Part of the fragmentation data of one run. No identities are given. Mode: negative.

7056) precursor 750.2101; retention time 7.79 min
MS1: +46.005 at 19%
449.145	100
426.032	19
701.283	14
300.039	11
427.030	11
380.020	7
450.155	7

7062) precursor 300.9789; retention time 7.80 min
78.960	100
96.970	60
128.035	5

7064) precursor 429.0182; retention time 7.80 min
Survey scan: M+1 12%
96.973	100
78.961	53
168.988	26
259.025	18
166.972	8
80.963	5
148.969	5
185.060	5
241.011	5
347.044	5

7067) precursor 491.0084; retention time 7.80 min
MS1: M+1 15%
78.959	100
166.973	60
323.031	58
300.044	18
96.971	6

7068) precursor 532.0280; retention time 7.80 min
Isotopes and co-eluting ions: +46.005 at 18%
96.973	100
300.046	59
78.959	54
166.977	41
259.018	41
272.004	41
323.016	25
199.007	17
231.028	17
302.053	17
128.037	8
132.030	8
168.988	8
194.021	8
280.032	8
282.957	8
301.055	8
329.016	8
449.998	8
491.156	8

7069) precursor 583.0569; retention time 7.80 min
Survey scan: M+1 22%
323.026	100
259.020	17
96.968	17
300.046	8
260.023	4
324.029	4
380.020	4
407.120	4

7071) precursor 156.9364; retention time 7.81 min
59.013	100
78.960	60
138.926	20

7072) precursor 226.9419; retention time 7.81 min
78.960	100

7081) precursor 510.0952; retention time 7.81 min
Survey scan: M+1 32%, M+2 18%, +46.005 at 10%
166.977	100
78.960	91
323.036	89
306.076	71
304.056	48
272.090	36
128.038	24
160.012	24
197.055	24
211.000	24
254.080	24
314.025	24
324.026	24
510.100	24
96.966	12
143.035	12
169.057	12
176.930	12
179.037	12
192.984	12
205.022	12
205.032	12
210.083	12
226.079	12
228.999	12
288.069	12
300.049	12
403.948	12
411.991	12
449.998	12
450.021	12

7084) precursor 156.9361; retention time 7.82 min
59.018	100
78.962	60
138.929	40

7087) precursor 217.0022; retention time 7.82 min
59.011	100
78.956	40
99.048	40
96.964	20
115.038	20
156.978	20

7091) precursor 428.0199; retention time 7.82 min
78.958	100
166.975	23
134.047	18
96.967	18
160.928	15
158.926	14
167.977	10
168.995	6
259.027	6
330.043	6
410.011	6
128.032	4
260.021	4
274.973	4
346.050	4
348.063	4

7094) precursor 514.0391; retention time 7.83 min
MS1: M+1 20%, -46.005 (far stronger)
78.958	100
166.975	89
346.052	16
96.971	10
158.926	6
179.050	6
254.076	6
272.082	6
304.054	6
338.059	6

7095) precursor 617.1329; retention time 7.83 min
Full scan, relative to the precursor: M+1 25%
166.975	100
78.960	66
449.154	52
431.126	34
299.095	17
317.100	17
346.042	17
176.941	9
298.027	9
300.046	9
311.091	9
323.025	9
377.977	9
426.047	9
427.019	9
450.137	9

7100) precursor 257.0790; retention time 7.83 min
78.961	100
128.033	10
136.964	10
96.968	5
127.050	5
158.926	5

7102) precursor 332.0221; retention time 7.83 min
96.970	100
78.957	57
128.032	16
141.067	16
185.048	11
59.012	5
74.021	5
85.043	5
114.996	5
145.059	5
167.044	5
260.023	5

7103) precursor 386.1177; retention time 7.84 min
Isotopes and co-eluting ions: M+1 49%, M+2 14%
78.960	100
128.035	79
158.922	31
96.968	21
41.997	10
111.020	10
158.936	10
174.978	10
175.977	10
239.065	10

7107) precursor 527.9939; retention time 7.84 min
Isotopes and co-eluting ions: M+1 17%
226.937	100
78.955	37
166.973	37
300.041	30
403.956	30
429.992	30
378.023	22
412.019	22
148.967	15
176.939	15
208.923	15
267.998	15
323.981	15
342.010	15
421.979	15
430.012	15
439.976	15
491.965	15
96.975	7
176.928	7
268.018	7
283.068	7
301.047	7
314.023	7
320.933	7
380.012	7
385.943	7
408.005	7

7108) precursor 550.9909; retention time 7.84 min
290.964	100
96.972	10
78.957	8
226.939	6
323.023	6
444.953	6
176.939	4
259.018	4
290.059	4
435.000	4

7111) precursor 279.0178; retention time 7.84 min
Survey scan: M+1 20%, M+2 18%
78.958	100
80.968	13
153.057	10
127.054	9
101.072	8
109.068	8
145.062	6
146.049	5

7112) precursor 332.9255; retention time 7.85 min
78.958	100
96.971	21
185.055	21
134.024	11
141.067	11
142.064	11
152.993	11
153.003	11
153.054	11
171.003	11
241.013	11

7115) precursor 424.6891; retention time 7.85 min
128.038	100
143.047	50
171.076	46
249.057	33
153.068	10
120.015	9
78.961	9
99.056	8
169.062	8
175.019	8
215.063	8
231.051	8
86.022	6
127.086	6
177.028	5
209.006	5
312.958	5

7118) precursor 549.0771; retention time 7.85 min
96.974	100
437.051	100
184.985	80
78.962	60
111.020	60
289.033	60
323.028	60
549.081	60
168.991	40
300.034	40
402.982	40
206.968	20
210.998	20
224.973	20
229.018	20
259.013	20
290.962	20
305.005	20
308.055	20
384.983	20
403.008	20

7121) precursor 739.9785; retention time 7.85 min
392.911	100
426.018	34
629.048	27
323.023	15
403.002	12
158.929	8
290.969	8
312.948	8
427.019	8
517.035	8
531.082	8
621.045	8
629.104	8
739.984	8

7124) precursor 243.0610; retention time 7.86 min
78.958	100

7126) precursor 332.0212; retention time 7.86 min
128.033	100
141.070	83
185.055	59
78.960	35
96.967	26
102.059	21
146.040	21
74.024	8
112.031	8
113.038	8
137.072	5
159.076	5
167.049	5
195.080	5

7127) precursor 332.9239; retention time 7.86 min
141.064	100
128.037	85
78.960	64
185.052	39
129.042	31
96.967	23
152.993	23
142.069	16
153.003	16
186.055	16
241.007	16
102.055	8
120.005	8
218.894	8
314.890	8

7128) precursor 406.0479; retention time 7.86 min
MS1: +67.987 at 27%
78.958	100
96.967	51
230.093	38
187.085	26
228.003	26
274.082	26
111.014	13
128.037	13
142.070	13
160.928	13
173.067	13
216.078	13
244.073	13
308.011	13
346.047	13

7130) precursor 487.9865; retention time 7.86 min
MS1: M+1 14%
290.962	100
306.073	99
272.087	60
128.033	49
254.073	49
143.048	43
304.056	34
210.085	15
160.008	15
288.069	13
177.036	12
197.063	10
179.044	10
78.962	6
96.970	6
153.062	6
174.978	6
184.979	6
482.113	6
106.000	4
134.046	4
146.050	4
158.926	4
167.051	4
169.059	4
175.017	4
176.937	4
181.065	4
182.086	4
185.055	4
186.991	4
192.975	4
203.051	4
210.998	4
226.087	4
228.096	4

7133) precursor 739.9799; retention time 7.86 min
392.911	100
426.020	31
402.982	19
563.023	14
323.023	11
158.924	8
290.962	8
393.920	8
78.960	6
527.962	6
563.040	6

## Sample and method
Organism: Homo sapiens
Acquired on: ABI Sciex 6600 TripleTOF
Study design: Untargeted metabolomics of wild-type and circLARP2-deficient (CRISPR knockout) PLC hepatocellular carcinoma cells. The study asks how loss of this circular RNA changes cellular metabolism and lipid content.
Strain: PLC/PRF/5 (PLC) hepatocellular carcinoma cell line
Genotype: wild type
Material: Cultured cells
Sample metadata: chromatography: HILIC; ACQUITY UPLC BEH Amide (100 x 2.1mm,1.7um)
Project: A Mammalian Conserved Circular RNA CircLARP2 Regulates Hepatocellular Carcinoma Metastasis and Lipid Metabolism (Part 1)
